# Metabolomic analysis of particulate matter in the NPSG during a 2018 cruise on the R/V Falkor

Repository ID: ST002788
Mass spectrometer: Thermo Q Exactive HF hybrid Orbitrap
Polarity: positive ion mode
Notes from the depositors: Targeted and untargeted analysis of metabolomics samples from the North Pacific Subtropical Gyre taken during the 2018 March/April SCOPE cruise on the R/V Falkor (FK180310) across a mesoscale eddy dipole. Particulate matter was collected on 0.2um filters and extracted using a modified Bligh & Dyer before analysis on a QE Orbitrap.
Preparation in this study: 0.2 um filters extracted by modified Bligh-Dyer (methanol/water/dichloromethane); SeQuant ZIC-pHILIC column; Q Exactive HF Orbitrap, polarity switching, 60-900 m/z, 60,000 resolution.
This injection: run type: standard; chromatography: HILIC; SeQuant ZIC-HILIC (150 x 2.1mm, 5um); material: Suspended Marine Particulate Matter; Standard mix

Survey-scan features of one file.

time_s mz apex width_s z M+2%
84 219.989 4.8e4 63 - -
85 199.041 4.5e4 13 - -
86 313.045 6.0e4 81 - -
86 73.077 4.4e4 16 - -
86 418.243 4.3e4 18 - -
87 334.186 2.2e5 90 1 -
87 102.022 4.1e4 17 - -
88 129.066 4.7e4 24 - -
88 207.102 4.6e4 41 - -
90 376.196 4.5e4 20 - -
91 540.374 2.2e5 8 1 -
91 354.051 6.0e4 67 - -
91 251.985 5.7e4 89 - -
91 142.054 4.4e4 37 - -
92 438.270 5.1e4 14 - -
92 224.128 4.6e4 82 - -
92 159.117 4.1e4 14 - -
93 547.250 9.5e4 9 - -
94 466.176 7.1e4 6 - -
94 102.034 6.3e4 88 - -
94 366.249 5.6e4 7 - -
94 393.286 4.5e4 4 - -
95 349.274 9.1e4 10 - -
95 362.314 6.7e4 6 - -
95 306.155 6.7e4 26 - -
95 330.264 6.7e4 7 - -
95 93.041 5.6e4 86 - -
95 484.312 4.9e4 6 - -
95 326.271 4.9e4 6 - -
96 149.060 1.1e5 21 - -
96 273.185 6.6e4 4 - -
97 378.309 3.0e5 7 1 -
97 418.191 2.8e5 10 1 -
97 131.070 2.6e5 6 - -
97 307.227 2.4e5 11 - -
97 205.143 2.2e5 6 - -
97 85.065 1.6e5 28 - -
97 377.303 1.5e5 17 - -
97 222.170 1.1e5 6 - -
97 177.055 1.1e5 8 - -
97 319.144 1.1e5 8 - -
97 445.233 8.8e4 8 - -
97 71.050 8.2e4 36 - -
97 432.238 7.3e4 8 - -
97 267.121 7.1e4 54 - -
97 202.086 6.4e4 7 - -
97 183.138 6.3e4 96 - -
97 175.112 5.6e4 59 - -
97 160.105 4.8e4 4 - -
97 196.097 4.8e4 90 - -
97 297.131 4.7e4 91 - -
97 318.155 4.5e4 51 - -
98 316.212 2.3e5 11 - -
98 262.165 2.1e5 433 - -
98 444.171 1.7e5 10 1 -
98 333.123 1.3e5 9 - -
98 321.243 1.2e5 7 - -
98 191.118 1.0e5 10 - -
98 324.255 8.6e4 20 - -
98 115.039 8.1e4 4 - -
98 383.264 7.3e4 9 - -
98 404.176 6.2e4 7 - -
98 101.024 5.7e4 4 - -
98 322.243 5.5e4 14 - -
98 107.049 4.9e4 21 - -
98 118.123 4.9e4 97 - -
98 299.185 4.4e4 6 - -
99 396.259 3.0e5 7 1 -
99 380.264 9.6e4 11 - -
99 283.116 8.5e4 33 - -
99 323.249 6.9e4 13 - -
99 341.157 5.8e4 124 - -
99 548.177 5.4e4 7 - -
99 137.060 5.0e4 40 - -
99 166.071 4.2e4 18 - -
99 335.206 2.6e5 7 - -
99 261.133 1.6e5 8 - -
99 183.078 1.4e5 7 - -
99 187.097 1.3e5 30 - -
99 163.075 8.6e4 42 - -
99 295.190 8.2e4 24 - -
99 357.189 7.9e4 7 - -
99 225.021 6.0e4 31 - -
99 151.148 5.8e4 105 - -
100 232.118 2.6e5 13 - -
100 268.212 2.1e5 7 - -
100 192.138 1.6e5 7 - -
100 158.154 1.4e5 19 - -
100 217.159 1.4e5 7 - -
100 277.179 9.8e4 15 - -
100 325.237 9.3e4 14 - -
100 291.180 8.4e4 9 - -
100 175.179 8.1e4 4 - -
100 285.140 7.9e4 7 - -
100 177.091 7.6e4 52 - -
100 264.180 7.1e4 14 - -
100 131.086 5.6e4 7 - -
100 191.107 5.6e4 17 - -
100 205.122 5.5e4 13 - -
100 343.174 5.5e4 98 - -
100 179.143 5.5e4 44 - -
100 278.211 5.3e4 90 - -
100 273.170 4.6e4 7 - -
101 308.207 2.8e5 20 - -
101 288.290 2.5e5 13 - -
101 255.159 2.4e5 7 - -
101 181.122 1.9e5 445 - -
101 151.096 1.7e5 7 - -
101 277.155 1.7e5 7 - -
101 522.197 1.3e5 10 - -
101 227.089 1.3e5 5 - -
101 89.060 1.2e5 8 - -
101 380.191 1.2e5 12 - -
101 119.070 9.8e4 7 - -
101 357.254 8.7e4 23 - -
101 279.093 8.5e4 7 - -
101 269.175 8.0e4 92 - -
101 239.164 6.7e4 41 - -
101 356.247 6.6e4 14 - -
101 157.170 6.0e4 98 - -
101 147.117 6.0e4 135 - -
101 339.243 5.9e4 23 - -
101 251.164 5.6e4 33 - -
101 193.159 5.1e4 6 - -
101 83.050 5.1e4 23 - -
101 315.180 4.8e4 89 - -
101 241.003 4.7e4 5 - -
101 198.149 4.2e4 9 - -
102 195.138 1.6e5 448 - -
102 371.112 1.5e5 6 - -
102 216.123 1.4e5 12 - -
102 272.185 1.1e5 9 - -
102 165.195 9.7e4 5 - -
102 211.097 8.8e4 32 - -
102 201.076 8.6e4 7 - -
102 347.187 8.4e4 7 - -
102 197.154 7.9e4 70 - -
102 98.985 6.4e4 7 - -
102 313.163 6.4e4 129 - -
102 411.105 6.3e4 4 - -
102 287.148 6.1e4 105 - -
102 411.989 5.8e4 46 - -
102 251.127 5.7e4 96 - -
102 112.084 5.2e4 101 - -
102 127.112 4.8e4 83 - -
102 243.159 4.8e4 6 - -
102 101.108 4.4e4 7 - -
103 223.097 2.7e5 13 - -
103 324.202 2.7e5 17 - -
103 389.123 2.4e5 7 - -
103 190.086 2.2e5 7 - -
103 241.106 2.1e5 12 - -
103 197.117 2.0e5 119 - -
103 102.055 1.4e5 9 - -
103 406.149 1.3e5 5 - -
103 153.075 5.4e4 5 - -
103 376.197 4.4e4 8 - -
103 374.254 4.3e4 7 - -
104 84.045 2.9e5 30 - -
104 285.131 2.2e5 7 - -
104 239.089 1.1e5 10 - -
104 197.165 7.3e4 7 - -
104 202.108 5.6e4 8 - -
104 105.034 5.6e4 5 - -
104 187.144 5.1e4 6 - -
105 158.060 2.3e5 12 - -
105 257.100 1.7e5 7 - -
105 360.276 1.1e5 17 - -
105 257.107 9.6e4 9 - -
105 151.179 8.6e4 5 - -
105 341.259 7.3e4 19 - -
105 382.258 6.1e4 11 - -
105 154.123 5.3e4 97 - -
105 96.089 4.7e4 12 - -
105 138.102 4.2e4 4 - -
107 342.265 1.6e5 16 - -
107 144.044 1.1e5 9 - -
107 259.124 1.1e5 26 - -
107 157.134 8.4e4 7 - -
107 376.296 7.3e4 9 - -
107 394.304 6.6e4 11 - -
107 390.212 4.7e4 9 - -
108 319.108 2.3e5 21 - -
108 188.092 2.1e5 6 - -
108 158.081 1.4e5 6 - -
108 476.306 1.2e5 7 - -
108 343.272 9.6e4 28 - -
108 287.118 8.8e4 16 - -
108 102.034 7.1e4 13 - -
108 520.332 6.7e4 5 - -
108 311.185 6.4e4 57 - -
108 359.269 6.2e4 7 - -
108 225.073 6.2e4 5 - -
108 253.180 5.5e4 48 - -
108 361.282 5.5e4 13 - -
108 88.051 5.2e4 21 - -
108 374.217 5.1e4 112 - -
108 256.263 4.7e4 6 - -
109 313.095 2.6e5 9 - -
109 432.280 2.0e5 7 - -
